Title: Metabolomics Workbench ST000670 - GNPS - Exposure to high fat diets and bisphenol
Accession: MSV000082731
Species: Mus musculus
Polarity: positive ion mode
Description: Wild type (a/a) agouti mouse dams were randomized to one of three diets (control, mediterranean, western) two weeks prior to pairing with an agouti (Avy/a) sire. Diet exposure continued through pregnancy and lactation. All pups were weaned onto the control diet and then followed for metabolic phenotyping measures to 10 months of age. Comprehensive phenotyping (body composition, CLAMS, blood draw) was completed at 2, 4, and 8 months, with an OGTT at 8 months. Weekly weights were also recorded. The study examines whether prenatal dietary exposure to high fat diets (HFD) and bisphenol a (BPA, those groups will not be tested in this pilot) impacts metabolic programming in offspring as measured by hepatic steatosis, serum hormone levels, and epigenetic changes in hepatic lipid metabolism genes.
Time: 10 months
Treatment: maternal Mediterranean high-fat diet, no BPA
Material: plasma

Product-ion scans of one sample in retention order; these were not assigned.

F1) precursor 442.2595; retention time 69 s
ProductMz | RA [%]
119.0851 | 15
133.0621 | 9
135.0794 | 15
207.1017 | 8
263.1282 | 36
283.1722 | 12
397.2003 | 100
416.3315 | 11
423.3312 | 19
435.1547 | 13
440.2448 | 6
440.3317 | 7
440.3568 | 28
442.2580 | 38

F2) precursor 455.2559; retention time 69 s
ProductMz | RA [%]
59.0625 | 54
59.0758 | 7
199.1127 | 5
207.1012 | 7
263.1250 | 37
397.2016 | 100
423.3419 | 8
425.3102 | 6
435.1594 | 7
440.3277 | 7
440.3534 | 18
442.2547 | 26
442.3503 | 58
455.2516 | 32

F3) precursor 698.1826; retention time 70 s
ProductMz | RA [%]
146.9818 | 3
385.2739 | 7
407.2575 | 8
487.2165 | 2
531.2473 | 67
590.3203 | 100
656.1688 | 18
698.1758 | 9

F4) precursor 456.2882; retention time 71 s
ProductMz | RA [%]
133.0647 | 6
135.0811 | 13
145.1017 | 2
149.0963 | 2
156.1373 | 8
157.1010 | 2
161.0958 | 4
171.1144 | 3
199.1155 | 2
207.1012 | 22
217.1218 | 2
263.1274 | 20
397.1999 | 100
456.2863 | 25

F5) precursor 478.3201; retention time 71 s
ProductMz | RA [%]
156.1379 | 4
207.0998 | 4
263.1273 | 5
329.2065 | 2
337.2715 | 8
397.2004 | 20
434.2648 | 2
439.2977 | 1
449.2754 | 2
450.2048 | 1
456.2470 | 2
456.2887 | 12
476.7863 | 1
478.3193 | 100

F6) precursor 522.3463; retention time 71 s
ProductMz | RA [%]
86.0970 | 1
124.9994 | 2
184.0729 | 48
185.0758 | 20
186.0771 | 12
478.3199 | 2
482.3232 | 2
504.3336 | 4
512.3326 | 11
522.3455 | 100

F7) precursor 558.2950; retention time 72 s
ProductMz | RA [%]
162.9556 | 4
337.2780 | 1
354.2819 | 1
385.2732 | 51
499.2217 | 21
508.2720 | 1
522.3400 | 3
526.2915 | 33
558.2941 | 100

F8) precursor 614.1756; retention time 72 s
ProductMz | RA [%]
523.2251 | 10
547.2208 | 30
555.1631 | 3
558.2966 | 3
582.2958 | 23
606.2946 | 100
614.1813 | 18

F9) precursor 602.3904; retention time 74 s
ProductMz | RA [%]
146.9808 | 2
184.0726 | 21
383.2554 | 3
507.2470 | 42
526.3293 | 3
544.3401 | 100
566.3209 | 48
602.3953 | 9

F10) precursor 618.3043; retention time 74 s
ProductMz | RA [%]
184.0733 | 23
337.2065 | 2
499.2181 | 3
502.2580 | 3
507.2510 | 11
526.3301 | 5
544.3391 | 100
558.2843 | 7
566.3212 | 14
602.3304 | 3
602.3923 | 6
618.3080 | 46

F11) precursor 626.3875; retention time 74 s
ProductMz | RA [%]
104.1066 | 3
184.0727 | 18
473.2048 | 3
502.2616 | 4
526.3247 | 3
544.3386 | 29
550.3297 | 4
558.2831 | 5
566.3120 | 6
568.3385 | 100
602.3888 | 3
618.1796 | 14
618.3057 | 33
626.3878 | 8

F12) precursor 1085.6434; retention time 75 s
ProductMz | RA [%]
184.0733 | 4
520.3398 | 18
542.3193 | 6
544.3394 | 20
566.3199 | 7
1063.6700 | 100
1085.6538 | 96

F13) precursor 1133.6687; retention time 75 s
ProductMz | RA [%]
184.0731 | 2
544.3387 | 16
566.3204 | 3
568.3389 | 17
590.3188 | 5
1111.6692 | 100
1133.6539 | 58

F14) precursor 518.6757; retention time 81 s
ProductMz | RA [%]
104.1077 | 3
184.0730 | 18
263.2328 | 3
306.2789 | 5
337.2733 | 66
434.2570 | 2
459.2441 | 2
460.2804 | 13
473.1927 | 4
478.2987 | 100
500.3152 | 3
502.3300 | 3

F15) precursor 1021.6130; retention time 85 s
ProductMz | RA [%]
184.0728 | 2
496.3390 | 2
502.3282 | 2
520.3400 | 100
544.3397 | 13
1021.6257 | 40

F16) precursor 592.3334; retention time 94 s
ProductMz | RA [%]
104.1075 | 3
146.9813 | 3
387.2892 | 17
409.2705 | 3
489.2384 | 1
528.3074 | 12
533.2631 | 41
590.4476 | 1
592.3373 | 100

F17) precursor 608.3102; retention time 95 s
ProductMz | RA [%]
184.0731 | 3
216.9778 | 3
437.1987 | 3
449.1969 | 4
475.2159 | 3
478.2618 | 9
534.2831 | 14
535.2692 | 4
549.2401 | 15
573.4482 | 4
594.3077 | 100
594.3749 | 5
608.3124 | 72

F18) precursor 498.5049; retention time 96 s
ProductMz | RA [%]
86.0970 | 4
104.1073 | 18
105.1102 | 7
124.9996 | 7
184.0732 | 100
185.0760 | 36
186.0774 | 26
313.2728 | 3
314.2774 | 2
315.2795 | 4
478.3296 | 3
480.3351 | 42
496.3360 | 2
496.7551 | 4

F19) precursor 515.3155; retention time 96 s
ProductMz | RA [%]
104.1068 | 14
124.9988 | 5
184.0729 | 51
185.0763 | 22
186.0767 | 19
313.2730 | 6
314.2774 | 3
315.2791 | 6
449.1955 | 3
478.2597 | 3
478.3268 | 17
480.3339 | 23
498.3435 | 100
515.3143 | 9

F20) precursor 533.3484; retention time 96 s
ProductMz | RA [%]
124.9998 | 5
184.0732 | 100
504.3403 | 2
522.3539 | 25
533.3441 | 56

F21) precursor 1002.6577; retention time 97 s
ProductMz | RA [%]
459.2468 | 2
496.3389 | 25
497.3370 | 2
515.3120 | 3
518.3191 | 17
600.4662 | 10
605.4211 | 46
991.6710 | 100
992.6710 | 14

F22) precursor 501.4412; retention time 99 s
ProductMz | RA [%]
184.0712 | 10
185.0749 | 6
186.0785 | 9
422.2650 | 4
442.2738 | 4
443.2702 | 2
443.2850 | 2
481.3265 | 4
481.3392 | 8
482.3410 | 3
496.3401 | 3
497.3363 | 3
499.3460 | 100

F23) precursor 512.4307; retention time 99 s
ProductMz | RA [%]
89.0601 | 11
133.0858 | 27
177.1110 | 12
221.1386 | 3
239.1481 | 3
283.1734 | 3
327.2016 | 100
495.3884 | 17
499.3468 | 8
500.3530 | 3
501.3513 | 5

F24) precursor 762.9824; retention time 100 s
ProductMz | RA [%]
104.1064 | 7
124.9986 | 2
184.0725 | 46
478.3291 | 6
496.3364 | 4
515.3130 | 4
534.2895 | 2
552.3424 | 19
570.3538 | 100
762.9792 | 45

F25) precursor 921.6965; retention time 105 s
ProductMz | RA [%]
184.0726 | 2
400.3414 | 4
426.3568 | 45
478.3251 | 1
496.3390 | 18
554.3942 | 1
861.5100 | 2
921.6878 | 100

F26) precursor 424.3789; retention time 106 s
ProductMz | RA [%]
89.0602 | 11
133.0852 | 22
151.0959 | 2
177.1113 | 6
195.1231 | 3
239.1485 | 100
407.3353 | 38

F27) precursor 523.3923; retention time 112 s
ProductMz | RA [%]
86.0978 | 4
104.1081 | 23
105.1110 | 8
124.9999 | 7
184.0736 | 100
185.0767 | 35
258.1102 | 3
340.2934 | 7
446.2754 | 3
505.3496 | 65
521.6890 | 7

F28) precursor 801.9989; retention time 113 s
ProductMz | RA [%]
104.1070 | 4
184.0736 | 13
504.3436 | 13
522.3553 | 100
560.3074 | 2
580.3654 | 6
580.4094 | 6
802.0056 | 19

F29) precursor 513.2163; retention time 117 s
ProductMz | RA [%]
184.0737 | 13
185.0760 | 4
186.0776 | 4
457.1512 | 92
482.3605 | 100
495.3523 | 4
513.2151 | 26

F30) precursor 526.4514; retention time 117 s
ProductMz | RA [%]
89.0608 | 10
133.0858 | 24
177.1116 | 11
221.1380 | 3
239.1491 | 3
283.1756 | 4
327.2021 | 100
457.1523 | 5
509.4051 | 16
513.3640 | 2

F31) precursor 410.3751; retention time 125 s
ProductMz | RA [%]
59.0620 | 60
163.0781 | 4
165.0937 | 5
166.0936 | 4
318.2856 | 3
336.2956 | 16
353.1870 | 91
353.2441 | 8
353.3226 | 29
369.2114 | 36
374.3029 | 6
387.2200 | 14
393.2594 | 5
410.3733 | 100

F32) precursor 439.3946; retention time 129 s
ProductMz | RA [%]
89.0607 | 17
90.0637 | 4
133.0856 | 31
134.0887 | 11
151.0961 | 4
177.1112 | 7
178.1153 | 4
195.1201 | 5
239.1486 | 100
240.1528 | 72
317.2802 | 2
335.2953 | 17
352.3211 | 23
422.3560 | 62

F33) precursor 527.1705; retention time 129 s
ProductMz | RA [%]
124.9994 | 7
184.0733 | 100
185.0768 | 3
186.0784 | 2
341.3029 | 2
506.3622 | 5
510.1923 | 8
524.3717 | 22
527.1729 | 17

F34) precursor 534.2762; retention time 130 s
ProductMz | RA [%]
244.9973 | 4
321.0284 | 5
341.3051 | 3
377.0911 | 16
433.1546 | 100
471.2864 | 27
489.2174 | 6
527.1746 | 3
530.3662 | 46
534.2763 | 60

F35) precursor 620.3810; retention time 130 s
ProductMz | RA [%]
88.1126 | 4
132.1373 | 10
184.0721 | 11
263.1283 | 2
411.1848 | 4
531.2747 | 23
548.3746 | 4
559.1696 | 3
562.3250 | 3
618.1859 | 18
618.3787 | 100
618.4805 | 6
620.3868 | 61

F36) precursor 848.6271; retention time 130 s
ProductMz | RA [%]
132.1418 | 4
184.0736 | 14
531.2746 | 25
559.1706 | 6
561.2914 | 9
578.4537 | 4
618.1843 | 19
618.3781 | 85
618.4926 | 7
620.3226 | 7
620.3607 | 16
620.3878 | 77
635.3923 | 8
848.6329 | 100

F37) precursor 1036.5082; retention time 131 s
ProductMz | RA [%]
119.0858 | 4
397.2006 | 5
411.1799 | 3
531.2744 | 100
546.3522 | 3
547.2671 | 4
547.3558 | 4
548.3004 | 52
548.3557 | 4
848.6307 | 5
1036.5118 | 37

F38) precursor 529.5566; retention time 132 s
ProductMz | RA [%]
341.3044 | 5
443.3338 | 100
470.3021 | 6
471.2854 | 6

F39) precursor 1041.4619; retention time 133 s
ProductMz | RA [%]
510.3549 | 2
553.2563 | 100
1041.4670 | 15

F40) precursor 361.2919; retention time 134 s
ProductMz | RA [%]
245.2241 | 5
263.2363 | 6
301.2117 | 19
313.2065 | 18
331.2155 | 30
337.2764 | 5
345.2382 | 2
355.2236 | 3
355.2818 | 100
361.2944 | 55

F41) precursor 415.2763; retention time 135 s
ProductMz | RA [%]
295.1967 | 3
313.2058 | 14
331.2175 | 18
355.2166 | 3
373.2287 | 3
377.2685 | 4
399.3095 | 100

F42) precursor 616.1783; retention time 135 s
ProductMz | RA [%]
487.2828 | 1
498.1573 | 2
503.2569 | 7
557.1619 | 10
562.3265 | 19
569.2294 | 36
569.3348 | 1
569.4156 | 1
616.1776 | 100

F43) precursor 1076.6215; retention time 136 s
ProductMz | RA [%]
487.2795 | 5
546.3538 | 100
716.5518 | 11
1076.6216 | 37

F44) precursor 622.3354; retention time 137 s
ProductMz | RA [%]
184.0746 | 16
313.2070 | 6
331.2175 | 10
477.2282 | 3
503.2517 | 4
506.2939 | 6
506.3603 | 2
524.3732 | 57
551.4355 | 6
562.3214 | 6
582.4202 | 5
611.4308 | 2
611.4908 | 3
622.3440 | 100

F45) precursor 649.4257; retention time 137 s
ProductMz | RA [%]
133.0868 | 2
177.1122 | 2
319.1930 | 2
337.2064 | 7
393.2326 | 4
415.2546 | 19
487.2786 | 2
546.3527 | 3
611.4766 | 2
628.5001 | 79
649.4301 | 100

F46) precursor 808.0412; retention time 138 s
ProductMz | RA [%]
337.2051 | 6
341.3064 | 2
415.2549 | 3
487.2800 | 24
546.3528 | 98
547.3558 | 4
628.5005 | 15
647.3404 | 2
649.4286 | 100
649.4719 | 13

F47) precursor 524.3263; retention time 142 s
ProductMz | RA [%]
60.0835 | 3
86.0978 | 6
104.1079 | 19
125.0001 | 11
166.0634 | 5
184.0735 | 72
184.9612 | 6
185.0670 | 3
185.1674 | 3
258.1110 | 10
341.3066 | 21
447.2883 | 8
506.3599 | 100
522.6993 | 12

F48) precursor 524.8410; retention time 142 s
ProductMz | RA [%]
86.0978 | 5
104.1080 | 21
125.0002 | 9
184.0735 | 100
185.0762 | 9
258.1104 | 3
341.3059 | 6
447.2881 | 2
506.3612 | 34
507.3648 | 15
522.6968 | 3

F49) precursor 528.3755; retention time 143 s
ProductMz | RA [%]
104.1067 | 3
124.9998 | 4
184.0737 | 60
185.0766 | 29
186.0777 | 26
187.0807 | 4
342.3080 | 2
343.3133 | 6
449.2940 | 3
508.3687 | 26
510.3707 | 9
525.3784 | 2
526.3766 | 100

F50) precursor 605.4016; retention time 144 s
ProductMz | RA [%]
184.0731 | 18
532.3786 | 1
545.4007 | 1
546.3522 | 1
550.3864 | 35
605.4020 | 100

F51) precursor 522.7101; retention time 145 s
ProductMz | RA [%]
104.1069 | 11
124.9995 | 6
184.0728 | 100
258.1103 | 2
339.2875 | 4
504.3433 | 22
505.3488 | 3
506.3582 | 8
520.6869 | 3

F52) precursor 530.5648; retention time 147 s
ProductMz | RA [%]
184.0729 | 10
185.0761 | 6
186.0775 | 7
341.3076 | 2
427.2796 | 3
471.3038 | 22
509.3665 | 10
527.3793 | 100

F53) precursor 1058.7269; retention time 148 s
ProductMz | RA [%]
506.3599 | 5
524.3701 | 40
546.3527 | 6
627.4702 | 3
1047.7356 | 100
1048.7379 | 9
1058.7230 | 6

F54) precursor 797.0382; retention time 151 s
ProductMz | RA [%]
104.1072 | 2
184.0724 | 6
283.1744 | 4
487.2790 | 17
496.3388 | 2
496.4195 | 7
506.3600 | 6
524.3705 | 77
525.3749 | 4
546.3523 | 100
547.3555 | 5
797.0397 | 7

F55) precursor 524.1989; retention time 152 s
ProductMz | RA [%]
60.0831 | 3
86.0980 | 6
104.1078 | 24
125.0001 | 11
166.0626 | 3
184.0731 | 91
184.9605 | 2
258.1101 | 7
341.3054 | 19
447.2857 | 6
482.3255 | 3
506.3600 | 100
522.6983 | 10

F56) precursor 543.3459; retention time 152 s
ProductMz | RA [%]
104.1072 | 11
124.9993 | 12
184.0731 | 100
240.0968 | 2
258.1123 | 2
341.3038 | 17
447.2878 | 6
477.2261 | 5
503.2451 | 2
506.2889 | 4
506.3596 | 44
524.3709 | 35
543.3440 | 23

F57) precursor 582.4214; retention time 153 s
ProductMz | RA [%]
184.0728 | 10
341.3036 | 3
487.2786 | 22
506.3592 | 6
524.3708 | 100
546.3523 | 9
582.4235 | 9

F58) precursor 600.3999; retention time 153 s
ProductMz | RA [%]
184.0727 | 16
415.2520 | 2
506.3608 | 10
524.3703 | 100
582.4202 | 8
600.4009 | 50

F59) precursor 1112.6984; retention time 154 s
ProductMz | RA [%]
487.2788 | 3
524.3712 | 8
546.3527 | 82
547.3561 | 64
550.3860 | 8
1073.7515 | 100
1112.7080 | 38

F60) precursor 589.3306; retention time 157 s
ProductMz | RA [%]
59.0619 | 23
119.0880 | 3
133.0633 | 3
184.0720 | 3
263.1261 | 9
307.1166 | 2
397.2015 | 9
411.1798 | 5
531.2733 | 100
576.3311 | 45
576.4004 | 10
589.3276 | 94

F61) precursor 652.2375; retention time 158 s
ProductMz | RA [%]
184.0717 | 2
337.0234 | 22
393.0857 | 21
469.1173 | 13
525.1797 | 50
581.2419 | 100
635.2896 | 2
637.3048 | 33

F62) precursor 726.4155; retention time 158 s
ProductMz | RA [%]
88.1127 | 9
89.1158 | 2
393.0870 | 2
525.1782 | 8
581.2414 | 29
637.3027 | 36
638.3110 | 2
682.3613 | 100
726.4135 | 54

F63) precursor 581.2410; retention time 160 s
ProductMz | RA [%]
119.0848 | 1
133.0651 | 1
147.1166 | 1
243.0984 | 1
263.1261 | 3
337.0233 | 6
391.3400 | 2
393.0829 | 6
397.1982 | 2
411.1803 | 2
469.1169 | 2
525.1771 | 16
531.2711 | 32
581.2404 | 100

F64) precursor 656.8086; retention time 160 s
ProductMz | RA [%]
337.0228 | 3
393.0854 | 2
525.1774 | 6
526.1801 | 4
527.1850 | 8
581.2411 | 23
582.2454 | 8
583.2476 | 33
584.2504 | 5
637.3046 | 30
638.3060 | 5
639.3109 | 100
640.3127 | 23
654.3290 | 4

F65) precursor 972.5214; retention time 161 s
ProductMz | RA [%]
581.2410 | 14
637.3016 | 100
638.3094 | 14
654.3292 | 31
655.3328 | 4

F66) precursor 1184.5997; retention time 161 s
ProductMz | RA [%]
119.0846 | 2
397.2002 | 4
411.1803 | 2
531.2739 | 100
547.3546 | 2
548.2998 | 9
581.2402 | 12
637.3029 | 43
638.3052 | 5
654.3291 | 4
1184.5972 | 44

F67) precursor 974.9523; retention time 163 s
ProductMz | RA [%]
581.2415 | 12
582.2441 | 2
637.3055 | 100
638.3087 | 18
639.3120 | 9
640.3141 | 4
654.3305 | 20
655.3335 | 4
656.3377 | 2
659.2875 | 67
660.2907 | 5
736.4086 | 4
974.9616 | 25

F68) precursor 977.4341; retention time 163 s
ProductMz | RA [%]
581.2419 | 4
637.3054 | 14
638.3102 | 4
639.3130 | 3
659.2880 | 100
660.2893 | 9
966.4541 | 3
974.9634 | 47
975.4627 | 9
977.4384 | 27

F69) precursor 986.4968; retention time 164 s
ProductMz | RA [%]
581.2414 | 10
637.3047 | 93
638.3090 | 10
654.3315 | 23
655.3362 | 2
659.2886 | 15
660.2911 | 4
682.3631 | 100
683.3655 | 11
974.9633 | 31
975.4618 | 7
977.4401 | 29
977.9401 | 8
986.4965 | 9

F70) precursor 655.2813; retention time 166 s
ProductMz | RA [%]
525.1801 | 3
526.1834 | 6
581.2429 | 8
582.2468 | 33
637.3057 | 5
638.3087 | 100

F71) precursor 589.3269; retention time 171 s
ProductMz | RA [%]
59.0624 | 33
119.0864 | 1
263.1275 | 2
397.2002 | 2
411.1791 | 1
531.2738 | 17
576.3324 | 6
576.3980 | 2
589.3262 | 100

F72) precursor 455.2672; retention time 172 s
ProductMz | RA [%]
321.2108 | 6
339.2211 | 36
353.2378 | 2
357.2314 | 6
363.3077 | 7
379.2805 | 100
395.2477 | 12
455.2689 | 27

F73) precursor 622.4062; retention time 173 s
ProductMz | RA [%]
184.0727 | 33
419.1827 | 2
553.2561 | 67
622.4067 | 100

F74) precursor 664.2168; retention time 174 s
ProductMz | RA [%]
184.0728 | 26
344.3069 | 4
346.3043 | 2
442.2853 | 2
552.2525 | 3
553.2555 | 8
554.2498 | 5
622.3376 | 5
622.4073 | 72
664.2191 | 100

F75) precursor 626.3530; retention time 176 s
ProductMz | RA [%]
88.1118 | 17
159.0798 | 1
184.0729 | 2
185.0751 | 1
433.3711 | 1
463.2798 | 2
484.1931 | 1
522.3850 | 4
539.2535 | 2
539.3934 | 3
540.2571 | 6
540.3922 | 37
566.3195 | 1
626.3607 | 100

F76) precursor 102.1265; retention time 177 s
ProductMz | RA [%]
60.0461 | 61
60.0825 | 23
102.1276 | 100

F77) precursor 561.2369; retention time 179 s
ProductMz | RA [%]
184.0725 | 6
185.0757 | 2
356.3184 | 2
483.1883 | 2
502.2965 | 10
521.3770 | 5
539.2546 | 11
539.3900 | 60
561.2363 | 100

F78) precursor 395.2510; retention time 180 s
ProductMz | RA [%]
88.1101 | 2
150.0211 | 1
178.1226 | 2
180.1078 | 2
195.1251 | 3
196.1279 | 6
283.2383 | 3
321.2052 | 5
332.9987 | 7
339.2200 | 33
353.2353 | 8
357.2283 | 2
378.3257 | 6
395.2537 | 100

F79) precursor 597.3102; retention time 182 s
ProductMz | RA [%]
59.0618 | 11
159.0794 | 9
357.0717 | 15
371.2282 | 8
373.0995 | 23
403.2148 | 7
455.1330 | 11
473.1459 | 6
537.2829 | 18
539.2542 | 78
555.2899 | 6
556.2641 | 20
556.4415 | 35
597.3081 | 100

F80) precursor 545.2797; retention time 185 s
ProductMz | RA [%]
149.0204 | 3
165.0307 | 5
183.0410 | 14
184.0728 | 5
229.0013 | 43
361.0983 | 4
379.1094 | 12
391.2913 | 3
435.1687 | 100
436.3381 | 8
485.3600 | 3
545.2798 | 36

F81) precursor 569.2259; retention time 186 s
ProductMz | RA [%]
184.0719 | 5
419.1829 | 5
553.2557 | 100
553.4077 | 14
569.2304 | 33

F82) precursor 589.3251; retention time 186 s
ProductMz | RA [%]
59.0619 | 58
553.2530 | 19
553.3976 | 2
553.4140 | 2
569.2318 | 24
569.3420 | 2
589.3282 | 100

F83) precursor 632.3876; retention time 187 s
ProductMz | RA [%]
165.0902 | 31
431.3882 | 100
607.4232 | 12
624.4480 | 48

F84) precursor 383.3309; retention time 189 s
ProductMz | RA [%]
323.2240 | 14
341.2361 | 100
359.2461 | 79
367.2817 | 72
373.2642 | 2
377.2573 | 2
383.3295 | 79

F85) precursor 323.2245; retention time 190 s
ProductMz | RA [%]
56.9654 | 18
56.9734 | 10
71.9517 | 8
157.0506 | 8
177.1651 | 4
243.1239 | 2
289.1679 | 8
323.2253 | 100

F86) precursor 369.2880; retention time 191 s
ProductMz | RA [%]
253.2513 | 16
271.2650 | 6
326.2775 | 2
327.2884 | 88
345.3005 | 34
351.3065 | 4
362.3241 | 4
369.2874 | 100

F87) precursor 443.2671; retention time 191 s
ProductMz | RA [%]
301.1401 | 8
309.2107 | 10
323.2239 | 14
327.2200 | 40
341.2367 | 98
345.2311 | 27
359.2455 | 64
369.2849 | 6
383.2486 | 34
383.2784 | 6
401.2558 | 19
401.2928 | 8
413.2651 | 100
443.2684 | 60

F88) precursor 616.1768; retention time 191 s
ProductMz | RA [%]
146.9801 | 4
369.3358 | 12
515.3101 | 51
557.1614 | 9
574.3836 | 95
616.1754 | 100

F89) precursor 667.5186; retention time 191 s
ProductMz | RA [%]
309.2095 | 3
327.2194 | 8
341.2368 | 10
345.2306 | 7
359.2472 | 8
383.2466 | 4
401.2569 | 2
515.3084 | 8
557.1627 | 13
574.3830 | 18
607.4960 | 15
616.1756 | 54
616.3445 | 6
667.5166 | 100

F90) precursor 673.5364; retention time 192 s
ProductMz | RA [%]
327.2197 | 10
329.2422 | 100
341.2348 | 12
345.2307 | 12
359.2478 | 7
367.2817 | 16
389.2645 | 5
557.1616 | 3
574.3845 | 4
607.4966 | 7
616.1760 | 14
667.3771 | 2
667.5166 | 62
673.5338 | 56

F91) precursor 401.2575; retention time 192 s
ProductMz | RA [%]
59.0687 | 7
249.1804 | 15
261.1180 | 26
267.1790 | 10
267.1902 | 44
285.2457 | 16
285.3041 | 21
302.3051 | 100
311.2967 | 6
311.3173 | 17
312.2966 | 27
341.0901 | 6
341.2336 | 35
359.2495 | 52
